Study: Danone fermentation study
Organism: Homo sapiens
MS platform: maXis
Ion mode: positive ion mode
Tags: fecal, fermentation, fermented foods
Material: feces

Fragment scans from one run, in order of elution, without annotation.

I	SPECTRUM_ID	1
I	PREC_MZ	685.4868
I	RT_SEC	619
m/z|abundance
117.0924|0.96
430.9024|0.72
447.2953|0.85
448.3028|0.82
553.3525|0.76
557.1195|0.72
612.4130|0.76
670.7828|0.89
671.1273|1.00
683.4260|0.85

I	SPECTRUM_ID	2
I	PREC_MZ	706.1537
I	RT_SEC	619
m/z|abundance
158.9663|0.12
226.9510|1.00
362.9193|0.27
365.1325|0.23
430.9135|0.39
686.4528|0.23
686.8013|0.38
687.1266|0.20
687.4771|0.13
706.1470|0.20

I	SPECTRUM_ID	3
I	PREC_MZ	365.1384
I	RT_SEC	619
m/z|abundance
90.9770|0.16
158.9639|0.15
181.1216|0.01
226.9522|0.23
228.9548|0.02
230.9873|0.01
243.0863|0.01
298.9744|0.01
363.2463|0.01
365.1361|1.00

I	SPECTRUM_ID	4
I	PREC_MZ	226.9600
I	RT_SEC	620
m/z|abundance
83.0871|0.02
90.9769|1.00
91.9773|0.02
108.9856|0.03
109.0953|0.01
144.0998|0.04
158.9641|0.51
159.9393|0.02
167.0685|0.01
200.1129|0.01

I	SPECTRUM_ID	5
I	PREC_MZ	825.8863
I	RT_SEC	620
m/z|abundance
226.9524|0.82
686.4543|0.19
802.5484|0.26
802.8906|1.00
803.2245|1.00
803.5523|0.65
821.8900|0.19
822.2076|0.40
822.5721|0.21
823.5443|0.27

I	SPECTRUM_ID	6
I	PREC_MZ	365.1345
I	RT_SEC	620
m/z|abundance
90.9756|0.11
158.9627|0.19
160.9680|0.01
161.0149|0.01
226.9509|0.15
227.9551|0.02
243.0864|0.01
305.1721|0.01
363.2502|0.02
365.1349|1.00

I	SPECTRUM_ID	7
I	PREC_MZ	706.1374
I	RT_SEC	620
m/z|abundance
158.9636|0.40
226.9511|1.00
362.9235|0.47
365.1346|0.34
430.9112|0.55
566.8864|0.15
686.7990|0.36
687.1327|0.32
687.4688|0.19
706.1451|0.59

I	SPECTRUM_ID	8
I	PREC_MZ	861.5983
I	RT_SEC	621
m/z|abundance
216.9245|0.08
226.9218|0.08
226.9505|0.26
352.9090|0.07
803.2288|0.14
803.5552|0.10
858.5831|0.09
859.6212|0.09
859.9668|0.09
861.5967|1.00

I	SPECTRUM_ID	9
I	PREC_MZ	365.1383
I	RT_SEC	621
m/z|abundance
90.9762|0.22
129.9907|0.01
158.9643|0.17
162.9993|0.02
226.9514|0.13
228.9522|0.01
230.9801|0.01
243.0994|0.01
363.2323|0.01
365.1355|1.00

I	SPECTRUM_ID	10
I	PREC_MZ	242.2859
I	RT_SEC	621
m/z|abundance
80.9552|0.02
83.0840|0.04
85.1028|0.10
126.1030|0.04
175.0310|0.07
182.1651|0.03
240.1929|0.02
242.2837|1.00

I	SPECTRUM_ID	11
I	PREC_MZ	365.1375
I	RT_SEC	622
m/z|abundance
88.0524|0.01
90.9777|0.20
158.9635|0.09
159.9687|0.01
163.0007|0.01
226.9512|0.17
252.8741|0.01
363.2023|0.01
363.2495|0.01
365.1378|1.00

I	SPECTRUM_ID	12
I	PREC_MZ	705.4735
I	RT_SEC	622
m/z|abundance
158.9632|0.25
226.9532|1.00
294.9405|0.16
362.9253|0.29
365.1335|0.11
430.9137|0.46
498.9107|0.08
686.7927|0.11
687.1416|0.13
705.4683|0.59

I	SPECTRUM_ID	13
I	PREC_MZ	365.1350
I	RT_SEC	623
m/z|abundance
90.9770|0.15
158.9381|0.01
158.9622|0.13
226.9532|0.18
227.9515|0.02
243.0991|0.01
362.2465|0.01
363.1624|0.01
363.2416|0.01
365.1372|1.00

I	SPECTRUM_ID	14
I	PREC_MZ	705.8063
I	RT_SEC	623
m/z|abundance
90.9773|0.13
158.9648|0.16
200.9517|0.09
226.9517|0.85
362.9298|0.28
365.1354|0.20
366.1372|0.10
430.9151|0.42
498.8986|0.15
705.8063|1.00

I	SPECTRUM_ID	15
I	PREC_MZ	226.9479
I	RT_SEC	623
m/z|abundance
83.0903|0.01
85.1037|0.02
90.9556|0.01
90.9768|1.00
97.1037|0.01
108.9867|0.01
158.9649|0.45
160.9201|0.01
170.1179|0.01
198.1850|0.01

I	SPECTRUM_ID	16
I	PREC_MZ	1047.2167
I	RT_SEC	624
m/z|abundance
158.9654|0.12
226.9518|0.49
362.9232|0.10
430.9161|0.16
1018.7130|0.06
1024.2002|0.11
1024.7076|0.06
1044.7224|0.06
1045.2346|0.06
1047.2067|1.00

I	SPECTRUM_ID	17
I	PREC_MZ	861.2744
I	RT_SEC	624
m/z|abundance
158.9655|0.06
216.9209|0.05
226.9522|0.22
488.8849|0.05
802.8973|0.05
803.2288|0.09
857.6835|0.05
858.6744|0.05
859.6215|0.09
861.2676|1.00

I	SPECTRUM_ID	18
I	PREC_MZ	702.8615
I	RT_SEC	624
m/z|abundance
158.9652|0.27
226.9515|1.00
229.1423|0.06
294.9408|0.05
362.9279|0.33
430.9149|0.61
431.9209|0.05
498.9101|0.10
698.9507|0.14
699.4591|0.19

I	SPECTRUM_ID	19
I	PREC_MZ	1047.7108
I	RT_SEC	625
m/z|abundance
158.9633|0.08
226.9531|0.17
298.9822|0.06
430.9095|0.06
1023.6949|0.09
1024.2233|0.07
1044.2208|0.10
1044.7173|0.05
1045.2316|0.08
1047.7117|1.00

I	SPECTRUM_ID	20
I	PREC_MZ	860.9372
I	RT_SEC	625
m/z|abundance
201.0716|0.05
226.9532|0.30
430.9154|0.05
802.8856|0.12
803.2286|0.11
803.5649|0.12
804.2289|0.06
857.6742|0.06
858.5870|0.09
860.9315|1.00

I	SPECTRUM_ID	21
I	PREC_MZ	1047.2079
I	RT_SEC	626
m/z|abundance
87.0430|0.07
90.9784|0.04
226.9505|0.22
362.9247|0.05
430.9129|0.09
994.6821|0.05
1018.7062|0.04
1044.2239|0.05
1044.7218|0.08
1047.2076|1.00

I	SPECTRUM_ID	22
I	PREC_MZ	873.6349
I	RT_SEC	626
m/z|abundance
158.9634|0.07
226.9507|0.33
258.1663|0.03
294.9350|0.03
362.9244|0.05
430.9100|0.04
559.5197|1.00
560.5220|0.32
561.5245|0.08
566.8909|0.05

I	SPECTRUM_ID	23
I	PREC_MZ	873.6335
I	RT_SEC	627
m/z|abundance
158.9643|0.04
226.9511|0.17
337.0988|0.05
362.9211|0.05
430.9103|0.06
559.4211|0.03
559.5172|1.00
560.5205|0.38
561.5220|0.07
702.8705|0.03

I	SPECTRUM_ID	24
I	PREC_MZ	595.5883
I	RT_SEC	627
m/z|abundance
90.9770|0.44
158.9652|0.28
184.8895|0.21
226.9520|1.00
283.2613|0.12
291.2170|0.10
311.3037|0.17
362.9302|0.18
592.4172|0.12
593.2411|0.13

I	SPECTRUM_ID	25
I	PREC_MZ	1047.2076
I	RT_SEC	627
m/z|abundance
158.9622|0.06
226.9521|0.21
362.9247|0.06
430.9134|0.05
838.8189|0.04
1023.6979|0.09
1024.2058|0.05
1024.7061|0.05
1044.7277|0.06
1047.2072|1.00

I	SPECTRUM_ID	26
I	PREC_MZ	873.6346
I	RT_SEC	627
m/z|abundance
158.9637|0.03
226.9505|0.16
337.1053|0.04
362.9265|0.05
430.9048|0.04
559.5157|1.00
560.5205|0.38
561.5226|0.11
566.8851|0.08
870.6021|0.03

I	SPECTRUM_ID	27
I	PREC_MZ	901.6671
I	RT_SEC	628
m/z|abundance
158.9671|0.07
226.9523|0.37
362.9300|0.08
430.9109|0.07
559.5191|1.00
560.5212|0.44
561.5203|0.05
878.6031|0.05
899.6248|0.16
899.9650|0.30

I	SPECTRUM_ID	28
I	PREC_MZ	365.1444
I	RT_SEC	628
m/z|abundance
90.9763|0.78
92.9818|0.04
139.1138|0.04
158.9630|0.78
187.1534|0.04
226.9503|1.00
228.9558|0.04
233.7548|0.04
363.1689|0.07
363.2388|0.08

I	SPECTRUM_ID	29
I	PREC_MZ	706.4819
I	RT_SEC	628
m/z|abundance
87.0439|0.03
158.9635|0.03
226.9526|0.17
362.9284|0.07
365.1351|0.07
430.9147|0.12
704.1538|0.04
704.4712|0.03
704.9795|0.03
706.4807|1.00

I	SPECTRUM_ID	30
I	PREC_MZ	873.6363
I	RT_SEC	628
m/z|abundance
158.9619|0.05
226.9524|0.18
337.1031|0.04
362.9261|0.04
430.9119|0.05
559.4274|0.03
559.5172|1.00
560.5167|0.37
561.5259|0.07
566.8930|0.04

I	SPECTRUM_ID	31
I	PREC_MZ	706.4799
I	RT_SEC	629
m/z|abundance
158.9632|0.04
226.9504|0.13
362.9253|0.06
365.1343|0.05
430.9088|0.11
431.9090|0.03
704.1544|0.03
704.4728|0.05
704.8195|0.03
706.4818|1.00

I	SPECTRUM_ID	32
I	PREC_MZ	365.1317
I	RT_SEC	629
m/z|abundance
90.9765|0.34
158.9650|0.17
162.9962|0.03
198.9415|0.02
226.9510|0.22
227.9526|0.03
243.0971|0.02
298.9760|0.01
363.2444|0.04
365.1351|1.00

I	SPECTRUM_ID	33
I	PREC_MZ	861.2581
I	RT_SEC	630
m/z|abundance
158.9630|0.06
226.9520|0.19
365.1301|0.05
422.2433|0.04
560.5181|0.06
802.8760|0.08
803.5660|0.09
857.6603|0.06
859.5978|0.06
861.2621|1.00

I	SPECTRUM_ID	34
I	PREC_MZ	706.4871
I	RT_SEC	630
m/z|abundance
87.0451|0.02
117.0909|0.02
158.9655|0.03
226.9514|0.14
362.9287|0.05
365.1352|0.04
430.9159|0.09
498.9000|0.02
704.4808|0.07
706.4861|1.00

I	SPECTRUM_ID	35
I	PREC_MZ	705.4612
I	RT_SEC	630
m/z|abundance
158.9637|0.32
215.1491|0.06
226.9523|1.00
294.9365|0.08
362.9266|0.18
365.1347|0.11
430.9132|0.38
498.8960|0.13
566.8950|0.09
670.4650|0.06

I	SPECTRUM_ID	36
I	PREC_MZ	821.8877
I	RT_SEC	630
m/z|abundance
158.9637|0.20
226.9532|0.22
515.8889|0.09
802.8863|0.56
803.2197|0.97
803.5596|0.38
803.8986|0.24
819.8612|0.08
820.2520|0.08
821.8902|1.00

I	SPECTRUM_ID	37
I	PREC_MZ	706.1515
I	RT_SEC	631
m/z|abundance
158.9639|0.06
226.9510|0.18
362.9251|0.06
365.1354|0.07
430.9158|0.16
498.9044|0.04
566.8850|0.02
704.1722|0.02
704.4641|0.03
706.1481|1.00

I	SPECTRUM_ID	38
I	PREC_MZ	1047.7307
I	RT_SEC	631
m/z|abundance
226.9526|0.21
294.9400|0.08
362.9268|0.06
498.9089|0.04
1019.1926|0.04
1023.7040|0.06
1024.2183|0.05
1044.2203|0.07
1044.7268|0.06
1047.7194|1.00

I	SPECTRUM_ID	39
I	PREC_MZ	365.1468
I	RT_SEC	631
m/z|abundance
90.9769|0.94
158.9642|1.00
163.0019|0.05
191.0682|0.05
226.8537|0.05
226.9497|0.86
243.0977|0.10
335.1789|0.05
363.1979|0.05
363.2190|0.05

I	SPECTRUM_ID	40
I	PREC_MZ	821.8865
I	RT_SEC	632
m/z|abundance
158.9628|0.23
226.9509|0.32
430.9146|0.14
685.4411|0.08
785.5218|0.08
802.8842|0.41
803.2190|0.62
803.5588|0.42
803.8895|0.25
821.8884|1.00

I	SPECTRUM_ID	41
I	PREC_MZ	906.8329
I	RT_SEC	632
m/z|abundance
158.9626|0.14
226.9510|1.00
294.9349|0.12
362.9257|0.20
430.9133|0.14
560.5150|0.12
566.8801|0.13
634.8694|0.17
702.8605|0.16
770.8522|0.09

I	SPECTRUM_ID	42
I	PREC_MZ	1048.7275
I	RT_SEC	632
m/z|abundance
87.0456|0.06
226.9517|0.25
430.9069|0.07
1023.7084|0.09
1046.4784|0.06
1046.6023|0.07
1046.6960|0.92
1046.8278|0.09
1047.2029|0.95
1048.7286|1.00

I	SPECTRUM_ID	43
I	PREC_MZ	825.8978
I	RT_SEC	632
m/z|abundance
226.9532|0.36
802.8889|0.70
803.2184|1.00
803.5562|0.91
803.8854|0.53
804.2446|0.21
821.8860|0.82
822.2189|0.73
822.5584|0.44
822.8948|0.63

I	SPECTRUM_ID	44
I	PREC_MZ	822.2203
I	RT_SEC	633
m/z|abundance
226.9503|0.24
362.9329|0.13
802.8937|0.60
803.2227|0.72
803.5601|0.88
803.8828|0.18
804.2361|0.15
820.2386|0.12
820.5538|0.19
822.2236|1.00

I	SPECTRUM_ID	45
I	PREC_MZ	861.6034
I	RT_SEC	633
m/z|abundance
90.9793|0.13
216.9155|0.08
226.9525|0.34
525.8572|0.07
802.8870|0.10
803.5545|0.09
857.7046|0.10
858.6058|0.07
859.6037|0.19
861.6006|1.00

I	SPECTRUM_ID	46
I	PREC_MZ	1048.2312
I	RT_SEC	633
m/z|abundance
158.9638|0.09
226.9504|0.13
362.9225|0.06
430.9131|0.09
567.8899|0.04
1017.6956|0.06
1018.1833|0.05
1023.7177|0.05
1046.7029|0.45
1048.2290|1.00

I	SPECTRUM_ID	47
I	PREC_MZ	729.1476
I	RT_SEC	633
m/z|abundance
158.9653|0.12
685.4373|1.00
686.4338|0.48
705.4598|0.14
706.1485|0.50
706.4875|0.45
706.8182|0.31
707.1558|0.13
726.1763|0.15
727.4736|0.39

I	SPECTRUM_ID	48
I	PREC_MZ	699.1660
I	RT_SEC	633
m/z|abundance
158.9655|0.28
226.9519|1.00
311.2969|0.07
362.9290|0.30
430.9130|0.27
496.3317|0.10
498.9019|0.08
505.3326|0.08
559.5287|0.07
696.1249|0.09

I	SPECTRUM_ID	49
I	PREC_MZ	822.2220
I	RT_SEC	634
m/z|abundance
87.0453|0.12
226.9516|0.34
270.9899|0.12
802.8918|0.55
803.2238|0.46
803.5601|0.48
803.8934|0.38
804.2349|0.13
820.5608|0.22
822.2272|1.00

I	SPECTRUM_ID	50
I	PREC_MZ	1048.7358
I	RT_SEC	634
m/z|abundance
226.9534|0.41
430.9121|0.12
469.9336|0.06
966.1600|0.06
1023.7155|0.06
1024.1829|0.06
1045.2452|0.06
1046.7146|0.89
1047.1974|0.80
1048.7358|1.00

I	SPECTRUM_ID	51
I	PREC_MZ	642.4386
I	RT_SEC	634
m/z|abundance
158.9634|0.12
162.9967|0.10
283.2605|0.18
336.9307|0.11
639.4078|0.16
640.4122|1.00
640.5188|0.13
640.5944|0.12
640.9130|0.38
642.4462|0.53

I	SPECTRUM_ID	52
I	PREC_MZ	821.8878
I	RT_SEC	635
m/z|abundance
226.9523|0.32
785.5327|0.14
786.5403|0.08
802.8900|0.43
803.2260|0.44
803.5555|0.27
803.8942|0.25
818.5669|0.07
820.2462|0.11
821.8934|1.00

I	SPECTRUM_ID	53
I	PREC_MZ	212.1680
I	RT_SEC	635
m/z|abundance
84.0847|0.09
128.1050|0.03
130.0859|1.00
131.0598|0.03
131.0889|0.06
170.1888|0.06

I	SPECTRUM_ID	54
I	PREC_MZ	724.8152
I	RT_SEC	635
m/z|abundance
226.9498|0.07
685.4387|1.00
686.4459|0.45
687.4528|0.12
705.8016|0.10
706.1440|0.40
706.4887|0.35
706.8244|0.14
721.4822|0.15
724.8241|0.26

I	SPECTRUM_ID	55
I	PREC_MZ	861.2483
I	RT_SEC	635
m/z|abundance
226.9263|0.69
226.9536|1.00
265.9614|0.54
430.9146|0.71
497.3458|0.58
803.5739|0.89
858.5739|0.58
859.2599|0.56
859.5981|0.79
859.6635|0.89

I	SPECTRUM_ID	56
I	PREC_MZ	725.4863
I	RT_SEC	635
m/z|abundance
226.9514|0.05
685.4363|1.00
686.4424|0.46
687.4449|0.07
706.1540|0.35
706.4828|0.40
706.8174|0.25
707.1430|0.07
722.5016|0.08
725.4896|0.47

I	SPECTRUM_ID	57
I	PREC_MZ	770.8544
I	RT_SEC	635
m/z|abundance
150.1279|0.05
158.9629|0.31
226.9511|1.00
298.9736|0.05
362.9266|0.20
430.9147|0.16
498.8606|0.05
498.8998|0.15
634.8770|0.08
745.5045|0.05

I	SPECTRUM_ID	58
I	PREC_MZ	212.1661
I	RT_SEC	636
m/z|abundance
130.0863|1.00
131.0504|0.04
131.0858|0.03
153.1658|0.03
179.8119|0.05
212.1632|0.66

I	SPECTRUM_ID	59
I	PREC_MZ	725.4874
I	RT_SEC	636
m/z|abundance
90.9764|0.08
158.9653|0.16
226.9497|0.12
685.4377|1.00
686.4454|0.37
705.4769|0.08
706.1558|0.35
706.4902|0.31
706.8263|0.15
725.4899|0.39

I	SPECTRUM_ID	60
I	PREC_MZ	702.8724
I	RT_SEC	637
m/z|abundance
90.9729|0.13
158.9636|0.40
226.9519|1.00
362.9234|0.30
365.1389|0.12
430.9133|0.92
498.8964|0.27
566.8840|0.18
698.9673|0.14
699.4652|0.22

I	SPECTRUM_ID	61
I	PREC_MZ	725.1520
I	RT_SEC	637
m/z|abundance
87.0435|0.07
226.9543|0.09
685.4409|1.00
686.4460|0.28
705.4687|0.14
706.1581|0.20
706.4858|0.19
706.8162|0.16
707.1485|0.08
725.1514|0.81

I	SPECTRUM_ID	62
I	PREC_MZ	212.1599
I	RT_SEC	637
m/z|abundance
83.0860|0.05
84.0835|0.04
130.0862|1.00
131.0880|0.11
149.0553|0.02
151.0986|0.02
171.0862|0.03

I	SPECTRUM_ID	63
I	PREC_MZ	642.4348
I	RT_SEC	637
m/z|abundance
90.9789|0.22
158.9658|0.14
226.9516|0.11
247.8311|0.10
284.2645|0.18
336.9310|0.18
404.9222|0.09
639.4610|0.09
640.4115|1.00
640.9083|0.55

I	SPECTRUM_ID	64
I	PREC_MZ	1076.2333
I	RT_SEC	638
m/z|abundance
158.9632|0.15
226.9526|0.69
362.9243|0.26
430.9174|0.16
566.8928|0.10
702.8605|0.09
906.8287|0.09
1047.7253|0.09
1052.7133|0.09
1076.2313|1.00

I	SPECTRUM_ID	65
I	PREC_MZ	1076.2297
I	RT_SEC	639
m/z|abundance
87.0442|0.07
158.9649|0.13
226.9527|0.39
362.9280|0.15
430.9185|0.17
566.8971|0.09
770.8470|0.12
838.8326|0.06
1052.7185|0.14
1076.2324|1.00

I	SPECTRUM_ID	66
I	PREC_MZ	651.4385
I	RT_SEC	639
m/z|abundance
90.9760|0.07
158.9657|0.13
226.9522|0.10
337.1064|1.00
338.1101|0.22
647.7600|0.10
648.4402|0.17
649.1209|0.06
649.4241|0.09
651.4470|0.42

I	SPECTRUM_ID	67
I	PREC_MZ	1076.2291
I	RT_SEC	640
m/z|abundance
158.9607|0.06
226.9490|0.37
337.0962|0.06
362.9271|0.08
430.9110|0.15
702.8677|0.07
770.8528|0.14
1048.2238|0.06
1073.7581|0.05
1076.2250|1.00

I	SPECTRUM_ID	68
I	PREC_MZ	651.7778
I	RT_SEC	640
m/z|abundance
90.9755|0.05
158.9615|0.06
226.9479|0.13
243.9387|0.04
337.1055|1.00
338.1085|0.15
447.8959|0.06
648.4244|0.08
648.4598|0.05
649.4168|0.06

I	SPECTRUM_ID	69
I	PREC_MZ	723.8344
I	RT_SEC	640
m/z|abundance
158.9642|0.09
226.9532|0.12
229.1406|0.06
685.3481|0.09
685.4350|1.00
686.4378|0.40
706.1436|0.10
706.5164|0.10
721.4886|0.11
723.8342|0.12

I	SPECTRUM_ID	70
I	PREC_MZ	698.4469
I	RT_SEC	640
m/z|abundance
90.9745|0.11
158.9641|0.43
226.9506|1.00
311.2955|0.11
337.1057|0.13
362.9268|0.38
430.9129|0.49
695.4765|0.12
696.1315|0.10
698.4518|0.52

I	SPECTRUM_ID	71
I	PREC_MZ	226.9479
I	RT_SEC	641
m/z|abundance
90.9763|1.00
91.9765|0.02
108.9870|0.02
121.0999|0.01
131.9933|0.01
144.1018|0.03
158.9645|0.43
159.9799|0.02
226.9479|0.04

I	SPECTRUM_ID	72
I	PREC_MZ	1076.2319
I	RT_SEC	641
m/z|abundance
87.0446|0.07
158.9635|0.10
226.9510|0.55
362.9278|0.27
365.1466|0.06
430.8924|0.08
498.8969|0.08
634.8688|0.07
1053.7389|0.09
1076.2185|1.00

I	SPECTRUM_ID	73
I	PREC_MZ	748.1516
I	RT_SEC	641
m/z|abundance
200.9524|0.22
226.9512|0.61
362.9215|0.25
709.3947|0.20
724.8162|0.88
725.1451|1.00
725.4896|0.38
725.8210|0.55
744.4966|0.34
744.8127|0.18

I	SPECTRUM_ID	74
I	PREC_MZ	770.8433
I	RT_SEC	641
m/z|abundance
90.9794|0.06
158.9627|0.29
226.9512|1.00
227.9547|0.09
294.9359|0.10
362.9252|0.23
430.9135|0.39
498.9006|0.15
566.8916|0.28
634.8748|0.08

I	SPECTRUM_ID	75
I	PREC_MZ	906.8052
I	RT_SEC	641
m/z|abundance
226.9501|1.00
294.9337|0.13
362.9255|0.19
430.9043|0.24
498.8998|0.11
634.8744|0.15
702.8533|0.12
880.6014|0.09
902.5958|0.11
903.1193|0.13

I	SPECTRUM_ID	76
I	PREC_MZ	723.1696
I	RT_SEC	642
m/z|abundance
226.9535|0.22
243.9414|0.15
430.9131|0.15
445.2766|0.11
447.9003|0.23
685.4345|1.00
686.4485|0.37
709.4745|0.15
721.5008|0.26
723.1729|0.12

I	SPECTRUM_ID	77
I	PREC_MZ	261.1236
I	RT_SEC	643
m/z|abundance
90.9770|1.00
105.0740|0.29
123.9398|0.32
146.0795|0.54
164.0811|0.26
190.9702|0.35
192.1363|0.43
245.1548|0.25
259.1104|0.28
259.1475|0.28

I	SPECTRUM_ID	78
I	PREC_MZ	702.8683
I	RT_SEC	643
m/z|abundance
90.9772|0.10
158.9638|0.29
226.9525|1.00
362.9319|0.31
430.9159|0.43
498.8981|0.19
567.8945|0.09
698.9403|0.10
699.4674|0.19
700.9713|0.09

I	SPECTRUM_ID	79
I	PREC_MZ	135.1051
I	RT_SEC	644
m/z|abundance
79.0517|0.07
93.0698|0.06
107.0675|0.05
120.0828|0.09
121.0896|0.50
122.0854|0.05
123.9640|0.13
135.1036|1.00

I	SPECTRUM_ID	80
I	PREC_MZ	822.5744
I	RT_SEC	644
m/z|abundance
226.9491|0.21
802.8850|0.08
803.2235|0.25
803.5623|0.16
803.9015|0.11
806.2115|0.05
820.5758|0.19
820.8912|0.08
821.0535|0.09
822.5668|1.00

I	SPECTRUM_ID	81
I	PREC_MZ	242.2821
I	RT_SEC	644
m/z|abundance
85.1006|0.05
106.9525|0.03
107.9644|0.05
108.0629|0.02
108.1050|0.03
125.9876|0.04
175.9563|0.03
225.7707|0.03
240.1941|0.04
242.2844|1.00

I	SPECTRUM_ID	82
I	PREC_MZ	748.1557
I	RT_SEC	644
m/z|abundance
226.9493|0.55
430.9124|0.18
709.3893|0.20
724.8159|1.00
725.1439|0.54
725.4917|0.78
725.8327|0.41
726.4979|0.21
726.8527|0.21
745.5069|0.20

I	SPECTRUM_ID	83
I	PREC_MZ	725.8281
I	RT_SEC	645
m/z|abundance
226.9497|0.03
467.3120|0.03
685.4353|0.36
686.4398|0.17
706.1423|0.05
709.4871|0.04
723.4878|0.05
723.8433|0.04
724.1899|0.04
725.8287|1.00

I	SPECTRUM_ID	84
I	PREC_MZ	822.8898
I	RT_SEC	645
m/z|abundance
158.9628|0.59
226.9484|0.87
362.9308|0.50
802.8742|0.55
802.9297|0.46
803.2252|0.82
803.5512|1.00
803.8901|0.61
820.5609|0.56
821.0604|0.74

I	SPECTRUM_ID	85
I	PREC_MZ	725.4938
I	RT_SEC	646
m/z|abundance
216.9238|0.03
226.9536|0.04
430.9135|0.04
685.4349|0.31
686.4396|0.12
706.1515|0.04
709.7287|0.03
723.1647|0.03
723.5106|0.03
725.4939|1.00

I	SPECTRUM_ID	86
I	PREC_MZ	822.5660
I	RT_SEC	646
m/z|abundance
158.9630|0.05
226.9499|0.24
430.9145|0.09
786.5228|0.10
802.8777|0.20
803.2172|0.23
803.5325|0.04
803.8968|0.05
821.0515|0.12
822.5659|1.00

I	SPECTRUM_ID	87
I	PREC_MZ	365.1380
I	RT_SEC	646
m/z|abundance
90.9758|0.20
158.8870|0.01
158.9636|0.19
162.9947|0.02
164.8398|0.01
226.9475|0.18
243.0946|0.01
363.1480|0.01
363.2523|0.01
365.1341|1.00

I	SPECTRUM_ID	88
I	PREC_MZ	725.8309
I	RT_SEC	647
m/z|abundance
175.1308|0.04
226.9516|0.02
685.4343|0.22
686.4371|0.17
687.4398|0.05
722.4368|0.02
723.1630|0.03
723.4746|0.04
724.1689|0.04
725.8295|1.00

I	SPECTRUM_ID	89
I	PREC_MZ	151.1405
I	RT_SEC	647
m/z|abundance
120.0822|0.05
134.0969|0.18
135.1036|1.00
136.1059|0.09

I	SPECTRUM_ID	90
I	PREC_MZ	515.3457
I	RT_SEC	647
m/z|abundance
90.9757|0.18
158.9645|0.11
226.9485|0.62
243.9403|0.12
311.9221|0.11
317.0715|0.08
372.0168|0.09
379.9189|0.13
512.5127|0.16
515.3532|1.00

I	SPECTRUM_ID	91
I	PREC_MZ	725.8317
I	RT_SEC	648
m/z|abundance
226.9499|0.04
233.1714|0.02
252.9636|0.02
685.4365|0.23
686.4353|0.08
687.4438|0.02
706.4816|0.02
710.2371|0.02
723.5007|0.03
725.8299|1.00

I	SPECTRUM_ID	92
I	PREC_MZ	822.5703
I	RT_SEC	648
m/z|abundance
226.9525|0.21
362.9306|0.08
786.0065|0.10
798.1921|0.09
802.9066|0.12
803.2164|0.17
803.5630|0.21
820.8936|0.08
821.0526|0.08
822.5695|1.00

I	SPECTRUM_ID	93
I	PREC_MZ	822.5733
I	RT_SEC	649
m/z|abundance
226.9514|0.18
430.9135|0.07
685.4341|0.05
798.1975|0.08
802.8851|0.12
803.2115|0.06
803.5543|0.06
820.5644|0.13
821.0538|0.07
822.5664|1.00

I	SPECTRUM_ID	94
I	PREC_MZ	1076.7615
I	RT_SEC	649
m/z|abundance
158.9614|0.11
226.9515|1.00
294.9341|0.13
362.9229|0.21
430.9055|0.20
634.8900|0.13
702.8722|0.11
770.8447|0.11
838.8115|0.09
1073.7601|0.09

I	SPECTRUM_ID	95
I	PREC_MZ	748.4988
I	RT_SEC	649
m/z|abundance
226.9508|0.47
709.3743|0.25
724.8030|0.22
725.1483|0.67
725.4978|0.83
725.8240|1.00
726.1703|0.64
726.4943|0.62
745.1684|0.21
745.5143|0.28

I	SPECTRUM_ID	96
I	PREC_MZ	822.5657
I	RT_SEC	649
m/z|abundance
226.9528|0.18
362.9238|0.05
786.0123|0.09
802.8878|0.06
803.2177|0.10
803.5540|0.08
820.5521|0.04
820.5933|0.05
821.0422|0.06
822.5676|1.00

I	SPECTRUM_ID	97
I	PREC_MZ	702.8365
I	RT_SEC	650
m/z|abundance
90.9759|0.10
158.9632|0.25
226.9508|1.00
294.9366|0.10
362.9221|0.28
430.9148|0.50
498.9044|0.18
566.8904|0.10
698.9493|0.11
699.4654|0.16

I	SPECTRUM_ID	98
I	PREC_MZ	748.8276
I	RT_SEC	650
m/z|abundance
226.9479|0.34
724.8044|0.31
725.5049|0.95
725.6730|0.24
725.8257|1.00
726.1687|0.55
726.4998|0.40
726.8361|0.42
744.8481|0.35
745.1616|0.52

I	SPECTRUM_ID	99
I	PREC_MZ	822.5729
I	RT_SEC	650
m/z|abundance
226.9509|0.14
615.5861|0.04
786.0253|0.04
795.5532|0.04
802.8994|0.04
803.2233|0.03
803.5510|0.05
820.5519|0.06
821.0630|0.06
822.5677|1.00

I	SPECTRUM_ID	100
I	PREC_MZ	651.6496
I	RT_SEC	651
m/z|abundance
158.9638|0.08
226.9507|0.11
337.1044|1.00
338.1109|0.21
362.9295|0.05
447.9004|0.06
648.3638|0.05
648.4330|0.13
649.4540|0.08
649.5340|0.06
